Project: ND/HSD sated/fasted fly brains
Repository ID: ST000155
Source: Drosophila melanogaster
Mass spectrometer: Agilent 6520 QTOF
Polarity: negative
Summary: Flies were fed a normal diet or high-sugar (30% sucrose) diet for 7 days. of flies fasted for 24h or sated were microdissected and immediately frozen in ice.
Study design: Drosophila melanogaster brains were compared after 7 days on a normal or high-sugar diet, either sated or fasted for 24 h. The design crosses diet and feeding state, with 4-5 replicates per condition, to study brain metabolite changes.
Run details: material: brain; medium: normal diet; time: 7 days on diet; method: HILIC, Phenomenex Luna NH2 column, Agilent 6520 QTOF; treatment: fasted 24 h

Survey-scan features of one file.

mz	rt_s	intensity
478.293	212	6.1e4
279.232	214	3.2e3
804.399	214	2.4e3
476.277	216	6.3e4
498.259	216	2.1e3
767.521	217	2.4e3
452.278	218	2.9e4
474.262	219	1.8e4
732.588	220	2.7e3
450.262	221	2.0e4
731.575	222	1.9e3
704.557	223	2.9e3
335.226	227	2.9e3
439.273	227	2.6e3
395.248	229	4.1e3
421.226	230	6.9e4
351.220	230	5.6e3
465.303	230	3.1e3
424.241	230	2.5e3
248.972	231	4.3e3
321.210	232	6.1e3
485.282	233	2.9e5
659.246	233	4.1e3
381.233	234	4.5e3
425.256	235	2.8e3
307.195	236	9.2e3
337.205	238	5.2e3
771.517	239	3.3e4
773.531	239	1.4e4
367.217	240	3.7e3
769.502	241	1.9e4
767.487	241	4.7e3
323.190	241	3.9e3
423.419	241	3.0e3
747.515	242	1.2e4
250.144	242	1.0e4
395.388	243	6.5e3
745.502	244	2.7e4
293.179	244	2.7e4
411.242	244	2.5e3
743.500	245	1.0e4
719.487	246	5.2e3
353.204	246	3.8e3
397.226	246	2.3e3
279.163	248	6.0e3
309.174	248	4.4e3
717.504	249	2.1e3
721.498	249	2.0e3
339.199	253	2.2e4
513.164	253	2.5e3
267.147	253	2.0e3
439.112	254	2.0e3
381.372	254	1.9e3
393.373	255	5.9e3
265.148	256	3.0e4
744.547	256	2.5e3
367.358	259	3.0e4
325.184	261	9.7e4
499.148	261	9.9e3
339.326	269	2.7e4
311.168	270	9.1e4
485.132	270	1.1e4
183.011	270	3.7e3
487.131	270	2.2e3
340.330	273	7.0e3
486.134	273	3.2e3
297.153	280	4.4e4
471.118	281	6.4e3
130.087	281	4.8e3
275.168	281	2.5e3
299.152	283	3.0e3
311.294	287	9.5e3
336.898	288	1.9e3
297.279	294	2.5e3
232.923	295	3.5e3
209.083	297	2.0e3
380.254	300	2.8e3
283.265	303	3.6e5
379.251	304	1.1e4
1040.038	308	5.9e3
282.252	310	3.2e4
377.235	310	4.2e3
270.252	310	2.3e3
281.249	313	1.6e5
269.249	316	1.1e4
267.232	320	2.5e3
861.547	321	4.7e4
881.514	321	2.8e3
279.233	323	1.2e5
375.220	323	2.4e3
859.533	325	1.4e5
351.220	325	7.3e3
255.233	327	2.5e5
837.543	330	2.6e3
857.518	332	1.4e5
277.217	333	3.8e4
835.531	333	1.4e4
1040.038	333	6.3e3
879.499	333	2.8e3
855.502	334	4.5e4
253.217	335	5.2e4
834.521	335	1.5e4
224.056	335	2.6e3
836.535	336	5.4e3
833.517	339	3.2e4
831.502	339	1.8e4
241.217	340	7.7e3
853.486	342	7.5e3
830.490	343	2.1e3
854.490	345	4.1e3
808.506	349	2.9e3
829.486	350	4.2e3
807.501	354	6.3e3
806.490	354	2.0e3
805.485	357	4.0e3
227.201	358	3.0e5
248.972	358	4.1e3
323.189	360	8.8e3
1041.041	360	1.9e3
119.036	365	8.1e3
179.055	370	5.2e3
447.134	371	4.3e3
225.186	371	3.3e3
282.083	373	2.0e3
968.000	376	2.8e3
982.994	384	5.4e3
213.186	385	2.5e3
203.082	387	2.5e3
336.898	387	2.4e3
114.056	388	5.9e3
966.997	391	1.2e4
966.000	391	1.0e4
996.011	395	4.0e3
164.071	395	3.0e3
194.938	413	2.0e3
199.170	414	1.3e4
339.228	469	7.2e3
171.139	475	7.3e3
705.991	483	2.5e3
283.264	494	2.4e3
157.123	500	4.4e4
207.012	510	3.4e3
999.921	520	6.8e3
143.108	523	9.0e3
1001.919	524	6.7e3
232.923	524	4.6e3
957.969	524	3.6e3
336.898	524	2.3e3
1041.042	524	2.1e3
110.976	524	2.0e3
248.973	525	3.2e3
194.938	528	2.1e3
173.957	528	2.0e3
267.073	529	5.0e3
599.319	531	3.7e3
208.934	533	2.4e3
585.340	535	2.2e3
597.303	539	6.9e3
129.092	545	2.3e3
816.574	548	6.0e3
814.560	549	1.2e4
812.545	550	8.2e3
595.288	551	1.2e4
772.549	552	2.9e3
770.534	554	2.2e3
810.525	555	4.9e3
593.273	556	5.7e3
699.495	557	2.1e3
786.529	558	2.5e5
808.510	558	1.0e4
824.483	558	3.7e3
784.513	562	2.4e5
806.494	562	8.8e3
822.467	562	3.1e3
569.273	562	2.9e3
695.463	564	2.1e3
805.482	565	4.3e3
772.514	566	2.1e3
782.497	567	2.6e5
820.452	567	3.5e3
804.478	568	8.4e3
180.066	568	5.0e3
760.511	569	2.9e4
693.449	569	2.2e3
780.482	571	3.0e5
802.463	571	1.0e4
758.496	572	4.6e4
818.437	572	4.0e3
778.467	575	1.6e5
816.423	575	2.7e3
756.481	576	4.6e4
800.448	576	7.2e3
754.466	578	1.8e4
734.495	578	2.7e3
732.484	579	5.5e3
732.480	581	5.2e3
730.465	583	3.1e3
210.925	584	2.2e3
247.043	585	3.0e3
208.934	595	2.8e3
242.176	601	2.8e3
375.949	611	2.1e3
124.007	612	1.2e5
271.003	612	9.5e3
286.976	612	3.4e3
249.023	612	3.2e3
163.999	612	2.0e3
248.972	614	3.3e3
145.062	644	1.4e4
167.043	645	3.7e3
232.924	654	7.0e3
194.939	681	2.6e3
176.044	686	2.8e3
116.963	686	2.8e3
188.938	687	2.0e3
176.983	689	4.5e3
214.047	690	3.7e3
247.040	690	2.2e3
154.062	691	1.3e4
248.970	691	1.9e3
286.910	694	2.9e3
152.938	697	2.1e3
522.282	707	2.7e3
164.038	708	2.6e3
332.916	712	3.8e3
329.923	712	2.0e3
208.844	713	2.3e3
94.925	714	5.7e3
723.480	714	2.3e3
314.903	714	2.2e3
258.920	715	1.4e4
92.928	715	7.9e3
330.918	715	7.2e3
257.924	715	3.7e3
259.920	715	2.9e3
562.587	716	4.2e3
520.268	716	3.0e3
276.931	716	2.4e3
326.759	717	5.5e3
328.755	717	4.4e3
955.972	718	1.1e4
500.633	718	4.5e3
268.800	719	1.7e4
266.803	719	1.1e4
384.717	719	2.7e3
502.631	720	5.8e3
442.676	720	4.8e3
504.629	720	4.6e3
152.883	720	4.5e3
272.794	720	3.6e3
564.584	720	2.9e3
620.546	720	2.3e3
796.419	720	2.2e3
618.549	720	2.2e3
270.797	721	1.1e4
444.672	721	5.9e3
150.886	721	4.2e3
558.593	721	4.1e3
312.908	721	3.8e3
386.714	721	2.7e3
324.761	721	2.4e3
506.626	721	2.1e3
330.752	721	2.0e3
260.919	721	2.0e3
560.590	722	4.9e3
446.670	722	3.7e3
210.841	722	2.9e3
794.422	722	2.5e3
792.423	722	1.9e3
1033.988	723	3.3e3
256.849	725	3.1e3
258.847	726	2.8e3
198.891	726	2.4e3
232.922	727	2.5e3
238.886	727	2.0e3
320.971	727	1.9e3
118.969	728	2.8e3
152.938	728	2.6e3
116.971	729	6.2e3
386.941	731	3.1e3
362.975	731	2.2e3
387.024	735	4.5e3
304.938	735	3.7e3
304.857	735	2.0e3
427.015	739	2.7e3
492.988	739	2.3e3
181.008	740	3.0e3
280.972	740	2.3e3
305.022	741	6.9e3
410.986	744	5.4e3
344.937	744	1.9e3
450.974	744	1.9e3
59.015	745	1.6e4
246.980	745	9.9e3
328.983	745	8.2e3
345.014	745	5.8e3
222.934	745	3.0e3
232.922	745	2.2e3
434.946	745	2.0e3
141.016	746	7.5e4
352.861	746	3.3e3
246.897	746	2.6e3
223.019	747	4.9e3
263.011	747	2.4e3
368.975	750	4.1e3
218.102	750	2.8e3
286.898	754	1.9e3
352.943	757	3.2e3
286.973	759	4.3e3
270.941	759	3.1e3
204.970	760	3.5e3
176.983	761	1.2e4
198.965	769	3.3e3
228.931	769	2.7e3
188.939	770	6.9e3
334.896	770	2.4e3
276.942	770	2.2e3
294.902	776	3.8e3
254.959	791	2.7e3
122.967	810	2.1e3
254.960	817	2.4e3
194.939	836	3.3e3
156.952	837	2.1e3
254.959	840	2.4e3
979.487	847	3.4e3
978.985	850	3.2e3
131.082	850	2.4e3
204.913	850	2.2e3
195.084	850	2.0e3
964.970	859	3.6e3
207.069	860	3.4e3
173.104	863	7.1e3
248.972	863	2.1e3
156.947	905	2.3e3
172.957	912	3.1e4
154.947	912	2.0e4
173.957	913	3.5e3
210.918	913	2.6e3
174.955	917	3.1e3
258.921	917	2.0e3
208.934	923	2.0e3
136.937	924	5.4e3
233.923	924	3.0e3
310.900	924	2.4e3
155.947	924	2.3e3
234.922	924	2.0e3
210.918	933	2.9e3
115.004	943	3.4e3
383.971	944	2.4e3
132.030	945	7.0e4
169.986	945	8.8e3
287.049	945	4.0e3
303.023	945	3.1e3
154.012	946	8.2e3
114.019	946	2.0e3
88.041	947	1.9e3
540.053	957	1.2e4
662.100	957	7.5e3
146.046	958	4.5e4
168.027	958	3.7e3
128.035	959	5.4e3
184.001	959	4.9e3
578.009	960	2.5e3
220.887	970	1.9e3
132.936	973	3.6e3
310.900	974	2.3e3
192.903	974	2.1e3
138.941	974	2.0e3
293.080	1011	2.4e3
445.052	1025	2.3e3
274.105	1026	4.8e3
140.011	1041	1.9e3
155.946	1056	2.0e3
366.886	1073	2.2e3
292.892	1075	8.6e3
288.909	1075	4.7e3
293.891	1075	2.1e3
364.889	1079	3.9e3
234.923	1088	3.8e3
233.924	1089	4.8e3
214.914	1090	2.2e3
310.902	1091	5.0e3
232.925	1092	2.7e4
286.912	1092	1.0e4
210.922	1093	3.6e3
560.139	1095	6.2e3
155.947	1104	2.2e3
306.077	1107	3.4e4
321.087	1109	2.4e3
208.935	1119	5.8e3
414.874	1119	2.4e3
337.898	1122	2.6e3
370.868	1123	3.1e3
352.856	1123	2.8e3
155.948	1123	2.5e3
248.972	1124	7.6e3
534.809	1124	4.7e3
414.873	1124	2.9e3
352.858	1124	2.7e3
473.846	1124	2.4e3
